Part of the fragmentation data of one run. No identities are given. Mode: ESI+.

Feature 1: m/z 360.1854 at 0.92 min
# m/z (Th),Abund (%)
163.0757,100
218.0847,12
242.1807,11
221.1169,10
101.0742,9
150.0599,9
358.0176,9
263.9980,9
230.9846,8
358.2522,8
106.0373,8
164.0767,8
215.0207,8
310.0014,7
335.2029,7
149.0649,7
343.1580,7
105.0324,6

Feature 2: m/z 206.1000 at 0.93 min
# m/z (Th),Abund (%)
188.0699,100
146.0589,26
189.0729,18
144.0806,8
159.0923,6
118.0655,5
132.0815,5

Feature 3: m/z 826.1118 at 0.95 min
# m/z (Th),Abund (%)
622.0248,100
188.0657,13
623.0289,12
205.0919,10
540.0015,10
724.0114,9
621.9508,9
712.9247,8
632.5615,7
204.0521,7
420.6724,7
203.0544,7
449.9644,6
321.2203,6
213.9614,6
484.5338,6
302.9278,6
189.0715,6

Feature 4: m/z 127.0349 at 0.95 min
# m/z (Th),Abund (%)
127.0386,100
84.9600,22
97.0309,8
106.9648,6
121.9668,5
105.0191,4
86.9680,3
102.9683,3

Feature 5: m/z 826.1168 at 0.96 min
# m/z (Th),Abund (%)
622.0225,100
188.0687,36
205.0951,29
623.0308,25
644.0105,13
249.0609,12
497.9978,10
542.4888,9
678.0662,9
558.0074,9
130.0597,8
203.0488,8
472.5435,8
289.9448,8
667.1364,8
685.0148,8
242.9927,8
744.9785,8

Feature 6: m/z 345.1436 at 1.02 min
# m/z (Th),Abund (%)
163.0762,100
164.0786,43
105.0330,38
87.1017,10
221.1695,8
271.0682,8
139.1103,8
133.0659,7
136.0756,7
230.9884,7
261.9777,6
173.0310,6
258.0902,6
119.0335,6
163.0511,6
185.0453,6
343.1886,6
130.0501,5

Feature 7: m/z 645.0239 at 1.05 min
# m/z (Th),Abund (%)
645.0176,100
337.1034,98
149.0566,66
604.9602,41
617.0627,41
557.0394,39
539.0184,34
572.9919,33
271.0898,32
358.0052,32
487.5729,32
586.9713,32
204.1327,29
469.9864,28
330.9357,26
372.9034,25
296.8948,24
332.8423,24

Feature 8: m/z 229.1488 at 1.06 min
# m/z (Th),Abund (%)
86.0968,100
116.0692,89
215.0217,15
149.0599,11
131.1121,9
117.0716,8
152.0137,8
187.0605,8
123.0803,7
161.0567,6
95.0428,6
194.0864,6
213.1569,6
219.0153,6
109.0629,6
159.0275,6
191.0391,5
160.9911,5

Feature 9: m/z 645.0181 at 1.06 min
# m/z (Th),Abund (%)
337.1024,100
149.0605,71
645.0124,69
338.1011,50
480.9322,48
535.9333,40
318.9952,39
206.9499,38
477.1167,36
495.9665,35
562.0348,35
621.7762,35
440.0227,33
274.0892,31
495.7184,31
244.9337,30
288.1108,30
335.0057,30

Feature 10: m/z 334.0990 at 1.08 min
# m/z (Th),Abund (%)
149.0595,100
150.0634,20
105.0319,7

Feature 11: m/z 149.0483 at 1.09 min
# m/z (Th),Abund (%)
105.0330,100
106.0375,15
122.0184,12
119.9965,10
138.0428,8
99.0032,7
107.0392,7
118.0880,7
131.9302,7
131.0883,6
77.0365,6
138.0262,6
88.9534,6
130.0856,6
84.9587,5
132.0080,4
136.0323,4

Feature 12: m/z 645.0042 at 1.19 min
# m/z (Th),Abund (%)
315.1211,100
337.1145,44
378.3881,44
90.9774,41
386.1596,38
149.0581,37
369.0227,34
578.8126,29
485.0693,28
212.9109,27
524.7725,27
625.3788,27
365.1046,26
384.8637,26
415.0754,26
336.0634,23
451.0396,23
532.0574,23

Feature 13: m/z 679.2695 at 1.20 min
# m/z (Th),Abund (%)
365.1356,100
337.1026,49
338.1086,17
366.1345,9
338.1511,5
365.0746,5
622.0479,4

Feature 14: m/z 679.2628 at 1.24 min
# m/z (Th),Abund (%)
365.1358,100
337.1030,43
366.1381,30
338.1102,14
274.9604,7
404.4563,7
365.0225,6
281.3376,6
283.9782,6
337.6815,5
341.9047,5
332.0082,5
347.0629,5
584.8737,5
449.7942,4
512.9888,4

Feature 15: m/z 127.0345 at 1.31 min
# m/z (Th),Abund (%)
84.9586,100
109.0248,33
108.0460,25
82.9805,13
110.0600,13
80.0525,12
102.9679,12
83.0470,11

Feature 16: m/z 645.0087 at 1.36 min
# m/z (Th),Abund (%)
337.1039,100
149.0632,64
509.0148,51
315.1237,49
603.0192,47
453.8903,44
547.0475,44
641.5200,44
250.1461,38
285.0574,38
358.0349,38
581.5005,37
402.9611,36
430.4932,36
228.8962,33
436.0926,33
641.6437,33
273.0949,32

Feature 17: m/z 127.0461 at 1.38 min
# m/z (Th),Abund (%)
84.9613,100
109.1028,28
110.0576,28
115.9296,26
102.9676,20
108.0444,19
85.9641,16

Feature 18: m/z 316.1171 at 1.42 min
# m/z (Th),Abund (%)
149.0595,100
150.0630,12
105.0332,12

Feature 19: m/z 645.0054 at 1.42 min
# m/z (Th),Abund (%)
337.1031,100
149.0564,98
555.0765,75
273.1162,61
167.0326,57
317.0228,57
351.1656,57
641.4935,57
443.1097,53
545.0102,53
183.0179,51
513.9870,51
150.0626,49
240.9771,49
429.8957,47
522.8491,47
593.5321,47
261.0340,45

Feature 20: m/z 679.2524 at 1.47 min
# m/z (Th),Abund (%)
365.1374,100
337.1070,92
366.1345,25
338.1049,12
622.0354,6
412.0700,5
267.8939,4
369.9763,4
103.0476,4
312.1653,4
365.8237,4
593.6761,4

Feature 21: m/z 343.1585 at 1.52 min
# m/z (Th),Abund (%)
163.0746,100
105.0331,37
164.0778,18
162.0945,8
324.1805,8
218.9883,6
168.8600,6
149.0439,5
233.0798,5
234.0713,5
290.8949,5
265.1434,4
298.9179,4
154.0313,4
295.0850,4
149.0648,4

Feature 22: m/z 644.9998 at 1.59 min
# m/z (Th),Abund (%)
149.0589,100
334.1040,87
608.8989,62
141.1486,56
269.9147,52
186.8264,51
406.9828,51
333.1674,49
520.9277,49
337.1120,48
459.6601,48
475.4615,48
473.0610,46
216.9147,43
337.9781,43
643.1530,43
159.0812,41
485.8489,39

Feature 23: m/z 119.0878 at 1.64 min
# m/z (Th),Abund (%)
119.0886,100
96.9962,48
102.0517,21

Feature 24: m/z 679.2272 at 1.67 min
# m/z (Th),Abund (%)
365.1361,100
337.1060,45
366.1402,14
338.1105,10
365.1000,7
493.8748,6
370.8945,5
324.9535,5
367.1526,5
421.2314,4
624.0367,4
398.0237,4

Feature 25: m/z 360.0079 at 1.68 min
# m/z (Th),Abund (%)
163.0762,100
164.0816,31
198.9734,11
222.9405,11
354.9542,10
158.9298,9
314.9694,9
105.0325,9
263.9721,8
329.1458,8
343.1500,8
135.0005,8
317.1455,8
217.9615,8
296.8675,8
349.6771,8
298.1527,7
316.1197,7

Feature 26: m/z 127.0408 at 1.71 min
# m/z (Th),Abund (%)
127.0380,100
84.9592,48
81.0341,9
110.0623,9
120.9814,7
84.0449,5

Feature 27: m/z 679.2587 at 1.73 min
# m/z (Th),Abund (%)
365.1362,100
337.1024,62
366.1378,17
338.1062,9
415.8761,5
376.9335,5
405.7564,4
365.0407,4

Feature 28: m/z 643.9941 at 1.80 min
# m/z (Th),Abund (%)
149.0614,100
337.1137,67
415.8817,50
289.1348,41
347.1022,38
126.0556,33
491.0260,33
434.4247,32
412.8424,31
561.1111,31
641.0090,30
334.0926,28
219.0782,27
246.9301,27
392.8307,27
452.8453,27
317.1251,26
344.8903,26

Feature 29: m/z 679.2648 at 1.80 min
# m/z (Th),Abund (%)
365.1339,100
337.1064,79
366.1410,27
338.1040,11
126.0556,7
443.0927,7
444.0377,6
466.4945,5
587.1113,5
339.1128,5
129.0542,4
344.0237,4
307.2363,4
594.0033,4

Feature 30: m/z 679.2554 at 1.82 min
# m/z (Th),Abund (%)
365.1369,100
337.1039,70
366.1393,20
338.1067,12
613.0560,8
261.0647,6
531.1259,6
342.9717,5
365.0119,5
622.0251,5
215.0713,4
319.0326,4
339.1221,4
120.0795,4
393.0703,4
450.0360,4

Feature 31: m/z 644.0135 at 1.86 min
# m/z (Th),Abund (%)
644.0141,100
337.1110,13
473.6597,9
263.1289,9
178.9976,8
602.0005,8
641.0037,8
466.8210,8
347.6851,8
326.3693,7
131.0410,7
149.0594,6
181.0516,6
257.9364,6
285.1049,6
526.6998,6
285.9043,6
525.6005,6

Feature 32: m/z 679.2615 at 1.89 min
# m/z (Th),Abund (%)
365.1361,100
337.1057,93
366.1409,21
338.1064,16
514.0641,6
407.0580,6
417.1555,6
307.9599,5
366.0366,5
420.2031,5
204.0904,5
367.1361,5
512.1047,5
396.4525,5
543.5151,4
360.9970,4
363.1729,4
370.8647,4

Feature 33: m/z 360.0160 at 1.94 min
# m/z (Th),Abund (%)
163.0744,100
105.0318,12
293.1082,10
358.0110,10
224.0915,8
95.0682,7
140.9001,7
271.0825,7
178.9559,7
196.0127,6
272.1644,6
149.0595,6
120.0830,6
338.2086,6
333.2129,5
235.9362,5
303.1767,5
225.1147,5

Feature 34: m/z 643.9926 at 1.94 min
# m/z (Th),Abund (%)
149.0618,100
327.9646,77
249.9480,72
215.1415,61
275.1166,53
574.5726,52
497.4238,50
589.0430,50
641.0037,48
517.9962,44
327.9998,42
548.1583,42
215.0261,41
319.0775,41
84.0444,37
281.9899,37
452.9989,37
331.1440,36

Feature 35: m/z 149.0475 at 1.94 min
# m/z (Th),Abund (%)
105.0330,100
132.0038,13
122.1049,10
99.0018,10
130.0842,10
135.0290,10
80.9930,9
106.0397,9
77.0401,8
100.0742,8
100.9906,6

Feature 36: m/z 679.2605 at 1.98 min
# m/z (Th),Abund (%)
365.1357,100
337.1038,63
366.1356,43
338.1047,12
217.1219,8
367.1439,7
337.1498,7
427.0901,7
372.8291,6
292.1060,6
127.0402,6
334.1024,6
670.1028,6
623.0248,5
375.1234,5
197.0148,5
339.0979,5
173.0888,4

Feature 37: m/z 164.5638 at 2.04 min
# m/z (Th),Abund (%)
151.0385,100
142.0383,80
105.0323,61
124.0859,39
107.0225,33
142.0171,27
152.0278,27
109.1005,26
143.0229,25
163.0214,23
141.9765,22
115.0446,19
143.9951,19
112.0074,18
140.0295,18
159.0033,16
126.1377,14

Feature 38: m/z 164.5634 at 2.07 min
# m/z (Th),Abund (%)
142.0365,100
151.0405,40
105.0329,40
143.0373,19
155.0400,19
92.0545,18
152.0392,18
125.0615,14
161.0457,14
142.1302,12
162.0365,12
120.0813,12
110.0445,11
136.0042,11
162.9883,8
129.9471,8

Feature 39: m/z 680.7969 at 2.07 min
# m/z (Th),Abund (%)
365.1336,100
337.1024,43
366.1445,15
204.0899,7
274.0922,6
367.1402,5
314.1761,5
482.3817,4

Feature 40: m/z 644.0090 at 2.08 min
# m/z (Th),Abund (%)
644.0101,100
602.0148,16
149.0567,13
573.9153,9
169.0710,7
641.0133,6
330.9962,6
336.9995,6
391.0876,6
487.2744,6
274.0840,6
440.9645,6
546.0115,6
253.0457,5
571.3091,5
247.9337,5
138.0543,5
438.9071,5

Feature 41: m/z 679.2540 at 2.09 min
# m/z (Th),Abund (%)
365.1358,100
337.1030,85
338.1080,30
366.1409,25
369.1695,11
275.0898,9
529.5925,8
418.9243,8
590.9404,7
676.8268,7
483.4985,7
519.1888,7
274.0920,6
338.7100,6
371.0081,6
158.9336,6
290.9606,6
631.1202,6

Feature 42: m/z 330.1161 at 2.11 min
# m/z (Th),Abund (%)
149.0588,100
283.0616,43
285.0601,18
284.0641,8
328.1188,6
330.1121,4

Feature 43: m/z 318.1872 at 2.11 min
# m/z (Th),Abund (%)
150.0630,100
318.1894,56
149.0593,44
85.0280,16
106.0389,14
151.0684,12
216.8380,7
76.0532,6
125.0348,6
157.0862,6
237.1046,6
140.0801,6
222.0533,6
177.0993,5
244.0624,5
136.0722,5
211.0358,5
131.1168,5

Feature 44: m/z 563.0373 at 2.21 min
# m/z (Th),Abund (%)
293.0138,100
251.1241,21
295.0086,17
363.0076,17
337.1056,16
271.0283,15
276.1230,13
294.0130,11
289.8862,11
344.9927,11
104.0534,10
129.1023,10
310.9744,10
426.3746,10
363.0381,9
326.9886,8
251.0538,8
391.9697,8

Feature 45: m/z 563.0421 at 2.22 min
# m/z (Th),Abund (%)
293.0155,100
257.0476,13
476.1802,11
248.9500,10
271.0300,9
545.5473,9
295.0109,9
294.0182,8
554.2610,8
321.2412,7
428.0013,7
156.0188,7
187.0560,7
234.0815,7
300.9547,7
337.1097,7
401.0340,7
472.9451,7

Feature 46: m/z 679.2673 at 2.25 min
# m/z (Th),Abund (%)
365.1340,100
337.1041,68
366.1389,24
338.1062,11
367.1368,6
365.0779,4

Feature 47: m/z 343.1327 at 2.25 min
# m/z (Th),Abund (%)
163.0759,100
105.0331,31
343.1282,18
341.1493,7
195.0232,6
133.0758,5
268.8792,5
101.0647,5
110.9758,5
163.0365,5
293.1334,5
314.1686,5
126.0106,4
84.9632,4

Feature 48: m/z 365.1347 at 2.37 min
# m/z (Th),Abund (%)
365.1351,100
319.1356,4
333.2589,3
261.0349,3
276.9883,3
230.0414,3
334.9092,3
120.0776,2
273.1963,2
298.9999,2
86.0952,2
156.0815,2
219.0167,2
242.0756,2
243.1022,2
155.0549,2
225.0942,2
247.1361,2

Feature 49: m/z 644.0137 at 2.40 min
# m/z (Th),Abund (%)
149.0615,100
315.1216,76
342.0769,68
338.1131,66
365.1396,58
548.4128,58
215.0128,54
469.4343,53
487.2279,53
490.1311,53
367.4118,51
548.4894,51
397.0172,47
382.8793,46
389.1583,46
539.4664,44
239.1545,42
387.8004,42

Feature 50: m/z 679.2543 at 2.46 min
# m/z (Th),Abund (%)
365.1346,100
337.1049,48
338.1055,21
366.1378,20
409.1022,6
367.1433,6
315.9914,5

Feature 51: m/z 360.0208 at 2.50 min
# m/z (Th),Abund (%)
163.0760,100
105.0318,26
213.1275,18
228.1386,18
353.6648,10
250.0962,10
141.0813,10
332.6738,9
351.9970,9
349.0238,9
149.0623,9
249.1450,9
336.2008,8
217.1380,8
246.1379,8
336.9052,8
146.0571,7
161.9348,7

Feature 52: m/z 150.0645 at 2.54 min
# m/z (Th),Abund (%)
105.0334,100
150.0641,72
106.0377,12
90.9008,10
138.0049,8
99.0445,7
146.0276,6
80.9900,6

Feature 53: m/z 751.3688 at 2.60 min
# m/z (Th),Abund (%)
366.1377,100
138.0540,69
204.0842,57
168.0661,38
186.0813,23
545.2906,22
126.0550,18
367.1519,18
199.1092,17
751.3755,15
259.0709,13
670.8390,12
129.0536,10
426.2421,10
585.1134,9
365.7717,9
369.1479,8
546.2892,8

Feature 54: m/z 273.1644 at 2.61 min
# m/z (Th),Abund (%)
273.1657,100
190.0307,11
171.1014,10
249.0726,10
137.0938,9
231.0889,9
271.0847,9
263.0517,9
183.1023,8
183.0330,7
246.9856,7
102.0376,7
185.0065,7
216.9973,6
172.0277,6
206.0367,6
250.0208,6
156.0171,6

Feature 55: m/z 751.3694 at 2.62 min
# m/z (Th),Abund (%)
366.1400,100
138.0562,67
168.0643,54
545.2905,38
204.0900,31
367.1447,22
670.3398,22
186.0762,20
671.3495,19
426.2281,16
670.8600,16
126.0577,15
337.1084,10
127.0387,10
205.0872,10
546.3032,10
551.4969,9
731.2853,8

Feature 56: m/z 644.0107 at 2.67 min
# m/z (Th),Abund (%)
644.0162,100
622.0656,11
452.7238,11
420.0274,10
568.9800,10
345.1935,10
566.8448,9
328.9808,8
640.9977,8
121.0795,8
204.9921,8
231.1652,8
290.9744,8
529.0867,8
327.0707,8
513.0601,8
182.0201,7
213.1291,7

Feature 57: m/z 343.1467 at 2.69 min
# m/z (Th),Abund (%)
163.0757,100
213.1602,12
164.0783,12
105.0325,11
185.1609,7
196.1115,5
162.0042,5
127.1118,5
267.1266,4
163.0525,4
331.1143,4

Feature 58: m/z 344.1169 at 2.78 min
# m/z (Th),Abund (%)
163.0739,100
105.0324,44
185.1625,15
325.2422,10
285.0645,9
186.1683,9
208.9271,7
306.1421,7
116.0777,6
159.1102,6
170.0597,6
279.1176,6
87.1000,6
125.0556,5
163.0431,5
106.0397,5
107.0374,5
231.1279,5

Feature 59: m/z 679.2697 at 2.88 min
# m/z (Th),Abund (%)
365.1334,100
337.1030,69
366.1413,20
367.1403,7
338.1163,7
323.0071,5
168.1072,5
371.9236,5
572.5115,5
164.0810,4
476.0001,4
677.4453,4
602.5353,4

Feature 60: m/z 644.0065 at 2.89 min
# m/z (Th),Abund (%)
644.0016,100
149.0589,20
179.0040,12
149.0286,11
337.1059,11
289.9370,11
302.8746,10
384.9673,10
475.4285,10
332.0919,9
445.4910,9
602.9612,9
515.5153,9
641.0001,9
309.1152,8
475.9848,8
585.0187,8
300.1682,8

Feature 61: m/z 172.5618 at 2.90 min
# m/z (Th),Abund (%)
150.0336,100
159.0370,93
150.0139,77
151.0217,22
161.0361,21
165.0063,17
137.0350,16
84.9579,15
167.0825,15
97.0077,14
127.0513,13
149.9599,12
114.9681,11
88.0375,10
149.9953,10
141.9777,10

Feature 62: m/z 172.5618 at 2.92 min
# m/z (Th),Abund (%)
159.0380,100
150.0316,90
150.0140,48
160.0395,20
151.0320,16
132.0028,15
111.0355,12
122.9996,11
154.9400,7
120.0457,6
146.0144,6

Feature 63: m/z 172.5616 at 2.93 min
# m/z (Th),Abund (%)
150.0333,100
159.0373,61
150.0130,34
151.0278,19
160.0361,13
119.0579,7
120.0544,6
132.0014,6
84.9594,6
132.0419,6
145.0439,6
137.0438,6
118.0430,6
131.9829,5
141.0277,5
149.0198,5
116.0472,5
154.0188,5

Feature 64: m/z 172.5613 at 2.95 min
# m/z (Th),Abund (%)
150.0330,100
159.0397,73
160.0365,66
150.0129,26
151.0305,14
145.0451,9
164.0596,8
83.9674,7
136.0382,7
143.9960,7
149.9234,7
122.9994,6
125.9626,6
114.0221,6

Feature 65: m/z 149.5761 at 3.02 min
# m/z (Th),Abund (%)
105.0326,100
106.0352,9
132.0889,5
95.0487,4
122.0211,4

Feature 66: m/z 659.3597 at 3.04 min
# m/z (Th),Abund (%)
659.3542,100
229.1539,49
226.1543,23
333.1402,14
157.0600,14
171.1149,12
129.1029,11
215.0287,11
181.0986,10
448.3460,10
597.9647,10
483.0380,10
559.3116,10
129.0699,9
348.1711,9
246.1092,9
593.8259,9
485.3147,9

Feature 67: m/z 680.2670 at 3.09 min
# m/z (Th),Abund (%)
365.1345,100
337.1039,74
366.1401,34
338.1043,18
497.0640,7
666.5161,7
499.0476,6
158.0916,6
186.0758,6
336.4014,6
661.2884,6
365.1868,6
546.8626,6
336.1852,5
337.2292,5
358.9348,5
366.1025,5
629.5955,5

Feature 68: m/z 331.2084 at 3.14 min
# m/z (Th),Abund (%)
149.0595,100
331.2094,87
329.1912,11
150.0607,8
105.0331,6

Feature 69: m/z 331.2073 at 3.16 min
# m/z (Th),Abund (%)
149.0589,100
331.2072,51
105.0338,5
150.0603,5

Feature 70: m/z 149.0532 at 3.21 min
# m/z (Th),Abund (%)
105.0332,100
130.0909,9
113.9548,8
106.0366,7
139.0486,7
88.0751,7
131.9276,7

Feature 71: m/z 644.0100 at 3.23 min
# m/z (Th),Abund (%)
644.0140,100
337.1085,16
641.0092,14
246.0103,12
213.1311,12
181.0996,10
400.9556,10
192.0041,9
393.2725,9
554.2472,9
149.0567,8
320.9381,8
292.9015,8
300.1208,8
424.1551,8
522.8461,8
635.8871,8
109.0297,8

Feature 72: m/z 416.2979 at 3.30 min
# m/z (Th),Abund (%)
416.2966,100
348.0562,12
414.2862,12
377.0302,11
239.0011,11
321.2131,11
200.9211,10
212.9266,9
219.1832,9
315.0456,9
175.1443,9
300.8362,9
406.1753,9
349.6781,8
86.1003,8
100.1130,8
137.1313,8
163.0746,8

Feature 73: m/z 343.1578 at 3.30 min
# m/z (Th),Abund (%)
163.0728,100
105.0330,35
164.0775,22
289.0857,14
273.0396,11
106.0362,9
160.1290,9
323.0568,9
179.0101,9
325.1535,9
329.2596,9
82.0718,8
137.1288,8
326.0733,8
148.0813,8
291.0471,8
84.0822,7
284.2968,7

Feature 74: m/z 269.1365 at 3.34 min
# m/z (Th),Abund (%)
269.1354,100
211.1305,14
263.0777,13
183.0325,12
116.9707,11
256.0781,11
207.2113,10
138.1018,9
105.0308,9
134.0437,8
139.1105,8
148.9839,7
159.1150,7
171.1019,7
125.0887,7
149.0634,7
247.9725,6
234.1585,6

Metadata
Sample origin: Homo sapiens
Instrument: impact
Preparation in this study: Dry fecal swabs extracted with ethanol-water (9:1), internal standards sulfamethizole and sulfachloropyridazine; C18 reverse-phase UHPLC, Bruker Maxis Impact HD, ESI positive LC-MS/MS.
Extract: ethanol-water (9:1)
Clinical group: healthy
Method: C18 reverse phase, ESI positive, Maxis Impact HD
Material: feces
Time: day 18
Study: Malawi Legume Study
